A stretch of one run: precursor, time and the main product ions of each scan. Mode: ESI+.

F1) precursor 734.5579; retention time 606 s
#mass/charge|RelativeIntensity
184.073|999
734.552|137
185.077|129
149.052|90
204.129|83
121.002|80
607.372|77
663.466|77
455.768|74
510.398|73
668.913|72
307.183|70
575.355|68
369.117|67
399.256|67
284.815|65
339.284|64
203.125|61
452.206|61
341.176|60
373.172|60
429.284|60
551.332|59
565.641|59
699.285|59
117.090|56
183.896|56
711.327|56

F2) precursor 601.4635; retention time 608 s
#mass/charge|RelativeIntensity
601.465|999
102.072|92
161.093|92
117.087|77
177.107|77
464.166|73
249.113|72
269.235|72
253.123|67
172.164|64
154.978|61
599.472|56
476.296|55
599.389|55
431.169|53
215.840|52
447.286|52
294.878|50
373.222|50
389.180|48
513.353|48
598.401|48
459.280|47
249.075|45
498.394|45
575.961|45
435.874|37
541.551|36

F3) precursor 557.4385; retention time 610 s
#mass/charge|RelativeIntensity
557.440|999
515.311|187
377.806|113
183.057|108
200.077|107
162.910|101
255.167|101
193.084|99
265.844|99
538.336|99
134.999|98
154.072|98
340.050|95
123.053|93
304.138|90
519.311|90
242.847|86
299.136|86
403.182|86
286.221|84
302.007|83
346.306|83
511.090|83
318.092|81
184.891|80
161.027|78
284.817|77
310.268|77

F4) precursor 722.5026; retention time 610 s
#mass/charge|RelativeIntensity
685.437|999
686.435|152
663.451|114
87.043|87
607.392|87
664.444|58
552.334|55
551.323|52
200.121|49
203.125|49
495.264|49
184.074|47
319.207|43
703.440|41
649.408|38
190.900|35
608.402|35
665.450|32
139.158|26
229.131|26
292.303|26
69.988|26
341.193|26
400.242|26
453.229|25
587.920|25
118.085|25
117.087|25

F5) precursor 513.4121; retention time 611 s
#mass/charge|RelativeIntensity
513.414|999
469.332|130
61.061|82
283.263|79
310.841|78
381.796|78
347.075|77
287.173|71
427.482|70
511.220|70
213.124|69
95.096|67
312.107|66
111.016|63
149.004|62
254.960|62
406.802|62
487.326|62
107.968|61
299.156|61
429.350|61
433.358|61
372.166|59
379.806|59
455.411|59
262.802|58
299.304|58
371.164|58

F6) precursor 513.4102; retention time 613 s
#mass/charge|RelativeIntensity
513.411|999
278.890|143
284.277|120
314.888|118
408.102|115
205.988|108
457.050|108
363.793|104
233.940|101
233.056|99
267.077|99
161.015|97
215.790|95
408.787|94
100.054|92
226.060|92
256.259|92
511.359|92
139.113|90
318.790|90
421.212|88
226.888|87
343.220|87
371.798|87
465.258|87
162.050|83
343.806|80
344.222|80

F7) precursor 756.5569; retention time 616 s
#mass/charge|RelativeIntensity
756.559|999
184.076|174
320.216|124
337.094|120
159.136|119
486.326|119
613.595|115
185.084|113
304.978|111
385.179|111
491.376|111
258.026|109
487.217|107
87.044|106
123.115|104
309.008|104
455.242|104
198.122|102
540.423|102
287.187|98
446.719|98
397.340|96
591.173|96
351.173|95
423.255|95
686.419|91
361.223|89
183.909|85

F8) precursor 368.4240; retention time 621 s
#mass/charge|RelativeIntensity
368.425|999
324.322|230
325.325|105
118.966|94
366.189|78
183.193|63
286.981|63
277.196|60
266.285|56
139.151|55
109.100|54
178.114|50
219.179|48
107.085|47
326.327|47
256.263|46
251.232|44
137.097|43
184.167|43
311.118|39
366.395|35
182.849|32
365.790|27

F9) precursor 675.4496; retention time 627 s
#mass/charge|RelativeIntensity
675.447|999
157.122|894
673.488|780
443.113|695
203.125|676
649.419|676
385.226|647
617.521|647
304.215|638
217.162|619
177.118|599
412.221|599
306.821|590
256.815|580
175.133|571
420.756|571
395.251|552
313.194|514
646.929|514
429.292|504
663.439|504
313.289|485
326.795|485
351.337|485
508.263|485
169.045|476
264.174|476
490.258|476

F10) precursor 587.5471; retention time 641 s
#mass/charge|RelativeIntensity
587.541|999
284.811|160
541.514|160
242.286|153
268.144|146
244.087|144
538.018|130
107.048|128
254.961|128
374.864|128
565.376|128
461.195|125
427.170|123
227.122|118
246.831|116
585.477|116
176.067|114
247.853|114
332.860|114
459.340|109
546.977|107
497.427|105
518.343|102
260.944|98
271.098|98
457.329|98
190.900|95
469.329|93

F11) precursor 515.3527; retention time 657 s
#mass/charge|RelativeIntensity
515.351|999
453.784|173
444.135|152
163.115|150
210.048|150
312.966|150
288.155|145
300.193|139
323.193|136
489.810|136
308.847|134
176.996|132
445.326|129
239.076|125
283.276|125
399.809|120
162.999|118
354.835|118
478.420|118
430.987|111
218.927|109
273.180|104
315.182|104
287.160|102
82.955|100
230.934|100
473.788|100
325.818|98

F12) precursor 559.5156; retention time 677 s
#mass/charge|RelativeIntensity
559.513|999
184.886|162
284.824|147
557.486|142
193.007|131
371.170|131
206.936|129
134.017|127
223.084|125
371.255|125
215.125|122
503.337|122
556.943|122
394.334|118
148.980|116
330.293|116
512.390|113
275.125|109
281.159|109
350.272|109
514.390|107
515.310|107
517.315|105
159.116|98
274.888|98
286.806|98
85.999|91
348.982|91

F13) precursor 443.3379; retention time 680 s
#mass/charge|RelativeIntensity
399.233|999
208.891|676
162.056|654
286.965|439
200.080|431
216.958|431
421.202|431
258.938|424
122.994|402
225.890|388
80.949|374
119.999|374
241.041|374
158.961|367
327.032|367
351.852|367
304.982|359
232.056|352
375.211|345
292.195|338
441.375|331
123.082|323
199.080|323
370.130|323
400.246|316
273.953|302
375.091|302
377.119|302

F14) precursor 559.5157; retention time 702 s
#mass/charge|RelativeIntensity
559.515|999
216.924|380
557.481|371
107.972|367
80.944|292
82.946|274
277.879|270
389.165|270
557.397|265
284.811|261
515.330|256
178.996|247
313.170|247
90.976|243
161.871|243
162.101|239
185.894|239
132.984|234
188.906|234
279.119|234
225.042|230
414.339|230
120.005|225
158.965|225
421.238|225
490.879|225
159.967|212
363.187|212

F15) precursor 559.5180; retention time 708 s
#mass/charge|RelativeIntensity
559.517|999
390.982|298
285.784|268
288.938|268
329.207|268
190.017|260
351.188|260
162.048|255
257.880|251
158.968|247
359.197|247
305.079|242
389.298|238
517.167|234
134.015|229
193.120|229
264.847|225
282.276|225
285.280|225
331.103|225
160.035|221
184.889|221
355.151|221
515.405|216
391.340|208
384.251|203
164.117|199
230.991|199

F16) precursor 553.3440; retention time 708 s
#mass/charge|RelativeIntensity
550.633|999
551.624|547
553.343|385
551.418|238
82.950|220
420.002|217
415.120|205
386.206|189
189.010|186
232.789|183
511.221|180
124.087|177
205.110|177
348.897|177
382.018|171
406.338|171
183.215|168
200.122|168
293.027|168
355.185|165
417.119|165
268.274|162
218.045|159
141.163|156
371.163|156
415.262|153
487.432|153
551.738|153

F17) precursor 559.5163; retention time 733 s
#mass/charge|RelativeIntensity
559.515|999
90.975|268
515.319|224
176.067|215
317.228|201
148.982|185
84.041|177
126.024|168
184.896|166
226.950|166
294.172|163
479.403|163
557.434|160
252.965|146
216.917|143
270.964|141
513.372|138
468.515|135
284.287|132
227.959|130
284.800|130
69.009|127
252.873|127
258.941|127
336.799|127
197.071|124
139.013|121
279.116|121

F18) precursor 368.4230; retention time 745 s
#mass/charge|RelativeIntensity
368.423|999
324.324|240
325.327|116
184.888|65
142.158|55
189.110|52
99.873|51
297.093|49
213.114|48
311.868|48
349.319|48
103.048|47
210.015|46
267.251|45
172.035|44
230.154|39
151.039|36
58.071|33
309.171|32
324.168|31
325.386|31
326.323|31
365.336|22

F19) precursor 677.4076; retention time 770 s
#mass/charge|RelativeIntensity
677.403|999
675.451|199
265.869|184
265.924|168
291.222|168
233.180|161
379.728|161
363.728|157
161.037|146
131.035|143
343.220|139
198.959|137
338.131|137
253.141|134
471.043|134
321.137|132
445.001|132
182.972|128
263.034|125
252.955|123
298.977|123
450.912|123
291.973|121
611.390|121
177.017|119
236.904|119
289.103|119
407.102|119

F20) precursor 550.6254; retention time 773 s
#mass/charge|RelativeIntensity
550.623|999
216.920|247
472.148|141
124.085|137
316.000|134
152.074|132
176.062|132
401.710|128
278.926|124
373.002|119
92.978|117
467.271|117
378.826|115
142.940|113
548.385|113
451.271|111
135.024|108
287.999|108
288.147|108
314.740|108
328.957|108
160.035|104
170.911|102
208.950|102
299.297|102
90.978|100
314.986|100
376.975|100

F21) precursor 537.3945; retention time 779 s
#mass/charge|RelativeIntensity
537.392|999
282.280|103
426.783|73
147.057|64
522.477|61
370.205|59
163.074|55
415.212|55
256.250|54
381.802|54
401.208|54
283.286|53
292.010|53
213.019|52
358.214|49
318.792|48
268.049|48
304.273|48
158.960|47
328.903|46
409.793|45
363.790|44
301.140|44
203.014|43
361.098|42
371.155|42
262.854|41
284.290|41

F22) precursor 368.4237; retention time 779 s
#mass/charge|RelativeIntensity
368.424|999
324.323|140
325.329|69
119.983|54
83.089|52
117.988|51
139.111|48
166.158|43
133.098|41
324.373|41
176.066|41
330.853|40
95.087|38
299.180|38
349.317|37
156.009|36
213.112|36
190.979|35
269.277|33
83.925|32
135.004|30
198.995|30
163.003|29
114.910|28
225.143|27
223.176|25
323.858|24
210.754|22

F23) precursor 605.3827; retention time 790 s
#mass/charge|RelativeIntensity
537.396|999
538.400|443
603.410|253
539.399|212
200.951|197
540.398|128
244.850|124
257.140|124
145.087|115
537.497|113
216.921|109
355.947|107
401.214|94
438.103|94
520.532|94
536.745|94
603.823|90
274.902|88
404.906|88
435.208|88
459.533|88
133.110|86
286.821|86
518.036|86
348.976|85
434.027|83
343.936|81
208.892|79

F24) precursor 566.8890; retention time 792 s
#mass/charge|RelativeIntensity
226.952|999
158.964|543
90.977|404
163.865|140
95.083|133
362.932|131
200.955|111
181.151|107
201.062|107
283.259|107
435.232|107
250.873|100
162.996|97
77.100|92
425.389|90
533.528|86
227.959|83
282.277|83
294.861|83
375.103|83
133.833|80
168.111|80
466.023|80
91.001|76
565.281|76
286.201|74
422.071|74
429.182|74

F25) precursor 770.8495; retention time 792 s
#mass/charge|RelativeIntensity
226.951|999
430.911|320
362.930|313
498.898|145
158.967|144
627.520|115
538.396|107
294.940|93
242.924|88
327.007|88
135.002|87
242.283|84
362.876|81
216.923|80
224.016|80
348.147|80
432.937|80
167.985|79
537.511|79
565.247|79
227.965|77
506.312|77
429.178|76
499.256|76
90.976|75
184.072|75
769.286|75
284.918|73

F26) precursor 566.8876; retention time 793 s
#mass/charge|RelativeIntensity
226.950|999
158.963|419
159.967|158
90.975|154
177.115|97
92.978|81
135.004|80
226.165|80
494.298|79
227.954|76
509.299|75
510.228|73
284.813|72
497.263|71
530.849|69
380.861|68
306.946|67
216.922|63
78.019|61
161.015|60
162.015|60
281.289|60
91.885|59
218.923|59
226.892|59
397.328|59
293.092|57
253.041|56

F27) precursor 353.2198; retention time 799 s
#mass/charge|RelativeIntensity
230.139|999
148.086|697
124.084|285
149.090|237
231.143|202
199.013|173
254.139|136
255.863|129
255.132|127
171.000|125
86.093|123
184.071|120
172.090|116
126.996|114
149.067|114
214.100|112
229.089|112
232.144|107
213.133|103
150.079|101
117.958|99
194.039|94
348.749|94
169.002|90
189.105|85
190.102|79
191.079|77
312.017|75

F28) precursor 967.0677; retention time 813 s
#mass/charge|RelativeIntensity
922.013|999
923.004|404
789.953|157
163.880|137
945.918|137
143.990|129
244.914|129
937.074|129
206.884|127
167.954|125
793.617|119
234.938|115
641.700|113
818.573|113
199.108|111
289.910|111
661.668|111
321.911|109
671.182|109
199.175|107
479.816|107
311.943|105
654.015|105
230.888|102
266.905|102
509.725|102
169.923|100
708.636|100

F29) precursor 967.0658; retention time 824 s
#mass/charge|RelativeIntensity
922.007|999
923.022|122
749.091|112
908.597|89
822.315|85
879.627|76
598.800|69
736.614|68
645.877|66
643.162|65
254.967|64
304.950|64
834.616|64
323.905|62
626.181|59
770.471|59
244.914|58
463.105|58
484.824|58
427.203|57
594.741|57
638.407|57
756.531|56
957.583|55
157.136|54
220.860|54
621.861|54
571.642|52

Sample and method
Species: Mus musculus
Acquired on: maXis
Study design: Untargeted metabolomics of duodenum tissue from germ-free and specific-pathogen-free mice to see how the gut microbiota shapes the small-intestine metabolome, including bile acids. Several animals per group, with QC mixes and blanks.
This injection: extract: methanol-water (7:3); method: C18 reverse phase, ESI positive, maXis impact HD; material: duodenum tissue; genotype: specific pathogen free
Project: GF vs. SPF Mouse Duodenum
